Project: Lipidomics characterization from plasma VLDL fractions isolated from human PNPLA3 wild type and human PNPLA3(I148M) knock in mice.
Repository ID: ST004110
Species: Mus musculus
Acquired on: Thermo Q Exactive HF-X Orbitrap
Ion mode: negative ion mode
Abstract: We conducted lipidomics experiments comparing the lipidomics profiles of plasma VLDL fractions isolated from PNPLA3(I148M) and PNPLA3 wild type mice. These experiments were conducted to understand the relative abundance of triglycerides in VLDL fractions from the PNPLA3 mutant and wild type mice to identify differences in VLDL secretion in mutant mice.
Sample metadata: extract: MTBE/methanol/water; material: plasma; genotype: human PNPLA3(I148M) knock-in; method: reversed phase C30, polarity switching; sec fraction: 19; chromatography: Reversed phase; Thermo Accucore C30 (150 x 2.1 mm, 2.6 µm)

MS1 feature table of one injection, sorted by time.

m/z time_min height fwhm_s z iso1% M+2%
456.898 22.49 7.9e4 12 - - -
248.730 22.50 1.4e5 42 - - -
367.907 22.50 9.0e4 11 - - -
793.630 22.52 1.1e5 14 - - -
249.214 22.52 1.0e5 42 - - -
278.111 22.52 1.0e5 20 - - -
779.750 22.52 9.8e4 42 - - -
341.108 22.53 8.5e4 18 - - -
584.906 22.53 6.9e4 12 - - -
371.169 22.55 9.8e4 10 - - -
525.471 22.55 9.5e4 17 - - -
229.108 22.55 6.2e4 11 - - -
403.159 22.56 7.7e4 6 - - -
467.948 22.58 8.2e4 10 - - -
212.911 22.59 9.5e4 8 - - -
367.907 22.61 1.2e5 5 - - -
333.939 22.61 1.0e5 18 - - -
807.781 22.61 9.9e4 12 - - -
383.119 22.61 9.8e4 6 - - -
556.871 22.61 9.4e4 11 - - -
204.970 22.61 7.8e4 7 - - -
544.967 22.61 7.3e4 13 - - -
362.876 22.61 6.9e4 7 - - -
514.922 22.62 8.3e4 11 - - -
494.853 22.62 7.3e4 8 - - -
598.549 22.62 6.0e4 6 - - -
225.897 22.64 1.4e5 7 - - -
798.607 22.64 1.2e5 17 - - -
707.693 22.64 1.1e5 6 - - -
486.424 22.64 9.0e4 10 - - -
300.976 22.67 1.1e5 11 - - -
625.577 22.67 9.5e4 21 - - -
724.690 22.67 9.0e4 11 - - -
458.895 22.67 8.7e4 19 - - -
262.075 22.67 7.4e4 6 - - -
529.472 22.67 7.4e4 10 - - -
838.948 22.68 1.2e5 6 - - -
236.930 22.68 8.6e4 9 - - -
494.971 22.68 8.5e4 7 - - -
426.951 22.69 1.1e5 12 - - -
542.486 22.69 9.2e4 5 - - -
557.502 22.69 7.9e4 9 - - -
723.687 22.71 2.1e5 105 - - -
257.940 22.71 1.0e5 12 - - -
249.150 22.72 1.5e5 18 - - -
472.936 22.72 1.2e5 40 - - -
500.906 22.72 1.1e5 38 - - -
265.148 22.72 7.0e4 9 - - -
229.937 22.72 6.9e4 18 - - -
492.856 22.74 1.1e5 25 - - -
505.904 22.74 8.7e4 6 - - -
588.835 22.74 8.5e4 13 - - -
763.606 22.74 8.0e4 10 - - -
221.154 22.74 8.0e4 17 - - -
277.145 22.74 6.9e4 4 - - -
523.510 22.75 2.2e5 11 - - -
483.443 22.75 2.1e5 18 - - -
705.715 22.75 1.5e5 9 - - -
482.466 22.75 1.4e5 14 - - -
267.011 22.75 1.3e5 24 - - -
567.537 22.75 1.2e5 16 - - -
262.990 22.75 1.1e5 24 - - -
454.436 22.75 1.1e5 31 - - -
213.099 22.75 9.9e4 37 - - -
290.119 22.77 2.2e5 22 - - -
743.596 22.77 2.2e5 8 - - -
237.076 22.77 2.2e5 12 - - -
621.620 22.77 2.2e5 7 - - -
551.542 22.77 2.1e5 8 - - -
470.973 22.77 2.1e5 3 - - -
489.930 22.77 2.0e5 8 - - -
428.102 22.77 1.8e5 11 - - -
679.662 22.77 1.7e5 11 - - -
343.926 22.77 1.7e5 10 - - -
301.115 22.77 1.6e5 52 - - -
471.405 22.77 1.4e5 63 - - -
240.929 22.77 1.4e5 4 - - -
236.106 22.77 1.4e5 154 - - -
636.639 22.77 1.3e5 6 - - -
294.953 22.77 1.0e5 41 - - -
304.127 22.77 1.0e5 37 - - -
300.132 22.77 9.3e4 12 - - -
387.164 22.77 7.4e4 8 - - -
471.147 22.77 7.3e4 9 - - -
663.667 22.78 2.1e5 12 1 48 -
401.926 22.78 2.1e5 6 - - -
455.152 22.78 2.0e5 6 - - -
535.936 22.78 2.0e5 9 - - -
402.985 22.78 2.0e5 5 - - -
578.870 22.78 1.8e5 11 - - -
635.636 22.78 1.8e5 10 - - -
230.098 22.78 1.8e5 12 - - -
691.699 22.78 1.7e5 11 - - -
455.411 22.78 1.7e5 11 - - -
414.125 22.78 1.6e5 18 - - -
292.090 22.78 1.5e5 12 - - -
713.621 22.78 1.4e5 14 1 70 -
439.889 22.78 1.4e5 16 - - -
469.914 22.78 1.4e5 12 - - -
435.895 22.78 1.4e5 6 - - -
323.036 22.78 1.2e5 9 - - -
719.730 22.78 1.2e5 7 - - -
294.098 22.78 1.1e5 7 - - -
332.923 22.78 1.0e5 6 - - -
678.687 22.78 9.6e4 6 - - -
650.655 22.78 9.6e4 8 - - -
293.103 22.78 9.6e4 9 - - -
512.880 22.78 8.1e4 5 - - -
226.966 22.80 2.2e5 9 - - -
321.944 22.80 2.2e5 7 - - -
300.082 22.80 2.1e5 8 - - -
376.904 22.80 1.8e5 4 - - -
308.917 22.80 1.8e5 11 - - -
218.078 22.80 1.7e5 12 - - -
334.998 22.80 1.7e5 5 - - -
446.906 22.80 1.7e5 11 - - -
362.941 22.80 1.7e5 3 - - -
253.089 22.80 1.6e5 16 - - -
593.589 22.80 1.6e5 13 - - -
539.506 22.80 1.6e5 8 - - -
707.694 22.80 1.5e5 9 - - -
444.892 22.80 1.5e5 8 - - -
341.108 22.80 1.4e5 5 - - -
375.152 22.80 1.4e5 5 - - -
536.885 22.80 1.3e5 8 - - -
329.158 22.80 1.3e5 43 - - -
364.878 22.80 1.3e5 5 - - -
468.897 22.80 1.2e5 7 - - -
396.892 22.80 1.2e5 5 - - -
735.725 22.80 1.0e5 10 - - -
246.121 22.80 1.0e5 7 - - -
525.471 22.80 1.0e5 5 - - -
329.072 22.80 9.8e4 7 - - -
323.909 22.80 9.0e4 6 - - -
525.906 22.80 7.1e4 4 - - -
565.557 22.81 2.1e5 7 - - -
397.369 22.81 1.9e5 11 - - -
357.153 22.81 1.9e5 23 - - -
264.934 22.81 1.8e5 9 - - -
225.897 22.81 1.7e5 6 - - -
367.907 22.81 1.7e5 8 - - -
314.109 22.81 1.7e5 12 - - -
557.918 22.81 1.7e5 10 - - -
607.605 22.81 1.7e5 7 - - -
296.890 22.81 1.6e5 6 - - -
278.111 22.81 1.5e5 9 - - -
651.632 22.81 1.3e5 6 - - -
236.930 22.81 1.2e5 26 - - -
241.095 22.81 1.2e5 33 - - -
733.745 22.81 1.1e5 11 - - -
457.919 22.81 1.1e5 6 - - -
327.093 22.81 1.1e5 13 - - -
248.889 22.81 1.1e5 6 - - -
744.599 22.81 1.1e5 15 - - -
243.117 22.81 1.1e5 8 - - -
356.976 22.81 1.1e5 6 - - -
385.135 22.81 1.0e5 19 - - -
427.156 22.81 9.5e4 6 - - -
301.526 22.81 9.5e4 26 - - -
622.624 22.81 8.6e4 6 - - -
508.895 22.81 8.2e4 4 - - -
677.683 22.82 2.1e5 7 - - -
511.474 22.82 2.1e5 10 - - -
649.652 22.82 2.0e5 11 - - -
386.130 22.82 1.5e5 34 - - -
579.573 22.82 1.5e5 36 - - -
294.179 22.82 1.5e5 68 - - -
301.077 22.82 1.4e5 9 - - -
507.877 22.82 1.4e5 7 - - -
623.599 22.82 1.3e5 11 - - -
257.126 22.82 1.2e5 43 - - -
375.164 22.82 1.2e5 21 - - -
646.857 22.82 1.0e5 8 - - -
400.910 22.82 1.0e5 5 - - -
724.874 22.82 8.2e4 12 - - -
656.886 22.84 2.2e5 13 - - -
325.184 22.84 1.6e5 97 - - -
854.961 22.84 1.3e5 6 - - -
497.459 22.84 1.1e5 11 - - -
237.088 22.84 1.1e5 6 - - -
244.107 22.84 1.0e5 167 - - -
262.124 22.84 8.7e4 5 - - -
297.082 22.84 8.6e4 7 - - -
342.054 22.84 7.3e4 5 - - -
457.389 22.86 1.7e5 39 - - -
264.096 22.86 1.1e5 5 - - -
514.921 22.86 1.1e5 39 - - -
300.976 22.86 9.5e4 18 - - -
556.871 22.86 9.3e4 22 - - -
486.952 22.86 9.2e4 13 - - -
640.596 22.87 1.8e5 88 - - -
586.838 22.87 1.7e5 24 - - -
486.424 22.87 1.1e5 11 - - -
250.160 22.89 8.6e4 7 - - -
542.856 22.89 7.7e4 9 - - -
224.869 22.90 2.1e5 33 - - -
428.964 22.90 1.8e5 51 - - -
248.936 22.90 1.5e5 9 - - -
852.965 22.90 1.3e5 28 - - -
514.454 22.90 7.9e4 19 - - -
891.875 22.90 7.6e4 9 - - -
807.782 22.91 6.1e4 8 - - -
779.750 22.93 9.0e4 6 - - -
544.967 22.94 1.1e5 31 - - -
221.154 22.94 8.5e4 5 - - -
204.970 22.94 6.4e4 13 - - -
357.229 22.94 5.9e4 7 - - -
230.042 22.96 8.7e4 7 - - -
383.353 22.96 7.7e4 12 - - -
219.098 22.97 8.6e4 15 - - -
458.894 22.99 9.7e4 12 - - -
635.636 22.99 7.8e4 7 - - -
472.911 23.00 6.2e4 4 - - -
584.841 23.00 6.1e4 9 - - -
466.945 23.02 1.0e5 14 - - -
840.946 23.02 8.9e4 6 - - -
715.614 23.02 6.6e4 9 - - -
243.103 23.03 8.6e4 13 - - -
262.124 23.03 7.6e4 9 - - -
334.027 23.03 7.0e4 11 - - -
276.104 23.05 9.1e4 10 - - -
426.984 23.06 7.7e4 6 - - -
286.116 23.06 6.9e4 5 - - -
585.536 23.08 8.9e4 14 - - -
262.989 23.09 1.1e5 39 - - -
221.154 23.09 7.1e4 5 - - -
497.440 23.11 8.6e4 7 - - -
593.589 23.11 8.2e4 6 - - -
265.148 23.11 7.5e4 11 - - -
444.973 23.11 6.2e4 7 - - -
249.010 23.12 1.7e5 4 - - -
597.546 23.12 1.6e5 90 - - -
202.918 23.12 1.0e5 7 - - -
285.967 23.12 8.9e4 5 - - -
362.876 23.12 8.1e4 9 - - -
341.108 23.12 7.9e4 7 - - -
229.050 23.14 1.5e5 9 - - -
586.903 23.14 9.3e4 5 - - -
719.587 23.14 8.7e4 25 - - -
752.721 23.14 7.9e4 15 - - -
227.115 23.14 7.7e4 11 - - -
567.537 23.14 6.9e4 8 - - -
262.075 23.15 1.6e5 9 - - -
317.966 23.15 1.3e5 16 - - -
257.939 23.15 1.1e5 53 - - -
578.870 23.15 1.0e5 16 - - -
456.898 23.15 9.2e4 18 - - -
225.897 23.17 1.1e5 13 - - -
247.094 23.17 1.0e5 97 - - -
333.939 23.17 1.0e5 22 - - -
239.129 23.18 6.9e4 14 - - -
407.146 23.18 6.6e4 6 - - -
835.811 23.20 1.3e5 16 - - -
367.907 23.20 1.3e5 37 - - -
807.781 23.20 1.0e5 11 - - -
539.505 23.20 8.8e4 18 - - -
572.888 23.20 8.6e4 19 - - -
486.424 23.20 7.8e4 8 - - -
840.947 23.21 9.7e4 9 - - -
421.942 23.21 7.3e4 7 - - -
249.214 23.22 8.9e4 9 - - -
230.041 23.22 8.7e4 28 - - -
310.931 23.24 1.2e5 17 - - -
262.123 23.24 1.0e5 7 - - -
202.918 23.24 8.7e4 20 - - -
286.116 23.24 8.2e4 21 - - -
229.937 23.24 7.3e4 26 - - -
579.574 23.25 1.0e5 9 - - -
212.911 23.25 7.2e4 10 - - -
467.948 23.27 9.5e4 17 - - -
267.010 23.27 9.3e4 16 - - -
486.952 23.27 7.4e4 11 - - -
219.098 23.29 9.2e4 11 - - -
247.795 23.29 7.9e4 7 - - -
300.976 23.29 7.8e4 14 - - -
763.605 23.29 7.2e4 7 - - -
542.856 23.29 7.0e4 9 - - -
548.883 23.29 6.1e4 9 - - -
751.718 23.30 1.6e5 136 1 68 -
710.651 23.30 8.0e4 16 - - -
237.088 23.30 6.2e4 6 - - -
371.169 23.31 9.5e4 38 - - -
500.907 23.31 9.1e4 6 - - -
593.589 23.31 8.2e4 4 - - -
644.962 23.31 6.2e4 6 - - -
344.091 23.33 1.2e5 19 - - -
249.150 23.33 1.2e5 19 - - -
229.051 23.33 1.1e5 4 - - -
276.104 23.33 1.1e5 15 - - -
426.985 23.33 9.2e4 13 - - -
625.576 23.33 8.8e4 11 - - -
588.835 23.33 8.0e4 14 - - -
490.859 23.33 7.9e4 9 - - -
231.048 23.33 7.7e4 24 - - -
375.164 23.33 7.5e4 8 - - -
586.838 23.35 9.2e4 18 - - -
444.973 23.35 7.9e4 12 - - -
482.466 23.35 7.2e4 10 - - -
250.160 23.36 9.4e4 15 - - -
737.581 23.36 7.7e4 6 - - -
622.861 23.36 5.7e4 7 - - -
236.930 23.38 1.1e5 23 - - -
891.875 23.38 9.9e4 8 - - -
264.934 23.38 9.0e4 11 - - -
551.541 23.38 8.8e4 6 - - -
727.600 23.38 7.8e4 18 - - -
779.749 23.39 1.2e5 74 - - -
426.951 23.39 1.1e5 24 - - -
486.423 23.39 1.0e5 23 - - -
920.953 23.39 7.5e4 7 - - -
400.109 23.40 8.7e4 7 - - -
269.140 23.40 8.5e4 22 - - -
294.953 23.40 7.5e4 8 - - -
595.569 23.40 6.1e4 9 - - -
569.514 23.42 1.9e5 180 1 48 -
262.075 23.42 1.8e5 13 - - -
313.047 23.42 1.3e5 15 - - -
346.997 23.42 6.6e4 6 - - -
224.865 23.43 1.7e5 19 - - -
317.966 23.43 7.8e4 6 - - -
248.730 23.45 1.4e5 32 - - -
315.142 23.45 1.1e5 35 - - -
221.154 23.45 9.5e4 17 - - -
863.843 23.45 7.6e4 7 - - -
327.093 23.45 7.2e4 8 - - -
248.829 23.48 1.2e5 58 - - -
500.907 23.48 1.1e5 38 - - -
840.946 23.48 1.1e5 12 - - -
439.889 23.48 1.1e5 32 - - -
466.945 23.48 9.5e4 22 - - -
621.619 23.48 8.1e4 3 - - -
456.898 23.49 1.4e5 18 - - -
594.964 23.49 1.3e5 145 - - -
384.084 23.49 1.1e5 16 - - -
719.587 23.49 1.1e5 41 - - -
285.967 23.49 1.1e5 23 - - -
225.897 23.49 1.0e5 7 - - -
333.939 23.49 1.0e5 22 - - -
231.048 23.49 9.0e4 20 - - -
586.904 23.49 8.8e4 17 - - -
620.865 23.49 7.2e4 9 - - -
736.586 23.51 1.2e5 35 - - -
249.119 23.51 1.2e5 39 - - -
542.486 23.51 1.2e5 49 - - -
793.630 23.51 1.1e5 58 - - -
807.781 23.51 9.0e4 9 - - -
508.894 23.51 7.9e4 9 - - -
556.871 23.51 7.9e4 6 - - -
635.635 23.51 7.2e4 6 - - -
386.130 23.52 1.2e5 20 - - -
514.455 23.52 1.2e5 28 - - -
365.135 23.52 9.3e4 15 - - -
467.948 23.52 8.7e4 13 - - -
208.072 23.52 7.0e4 7 - - -
578.869 23.54 1.3e5 14 - - -
458.895 23.54 9.2e4 11 - - -
402.985 23.55 1.0e5 19 - - -
384.948 23.57 1.2e5 21 - - -
724.690 23.57 1.2e5 52 - - -
468.451 23.57 1.0e5 19 - - -
539.505 23.57 8.7e4 11 - - -
341.158 23.57 8.0e4 10 - - -
696.658 23.58 1.4e5 51 - - -
341.108 23.60 8.0e4 29 - - -
496.483 23.60 7.2e4 10 - - -
247.795 23.60 7.1e4 11 - - -
530.935 23.60 7.1e4 6 - - -
622.861 23.60 6.7e4 9 - - -
542.855 23.61 7.8e4 6 - - -
457.167 23.61 7.5e4 11 - - -
506.872 23.61 7.3e4 3 - - -
598.548 23.61 6.1e4 6 - - -
243.103 23.62 1.0e5 10 - - -
317.966 23.62 1.0e5 34 - - -
752.721 23.65 9.2e4 9 - - -
301.525 23.65 9.0e4 26 - - -
212.911 23.68 8.1e4 7 - - -
399.150 23.68 7.6e4 8 - - -
219.098 23.68 7.5e4 4 - - -
492.856 23.70 1.0e5 9 - - -
713.621 23.71 1.3e5 58 - - -
290.111 23.71 9.2e4 6 - - -
506.872 23.71 7.4e4 6 - - -
331.113 23.73 1.2e5 42 - - -
482.466 23.73 9.8e4 12 - - -
458.895 23.73 6.9e4 5 - - -
257.125 23.74 1.3e5 53 - - -
399.960 23.74 1.2e5 31 - - -
570.890 23.74 1.0e5 9 - - -
572.887 23.76 8.6e4 16 - - -
294.953 23.76 8.1e4 11 - - -
421.942 23.76 7.9e4 5 - - -
427.156 23.77 9.9e4 36 - - -
863.843 23.77 8.8e4 15 - - -
258.122 23.77 7.1e4 6 - - -
752.721 23.77 7.0e4 4 - - -
249.010 23.79 1.8e5 5 - - -
294.179 23.79 1.3e5 42 - - -
250.964 23.79 1.2e5 23 - - -
852.964 23.79 1.0e5 40 - - -
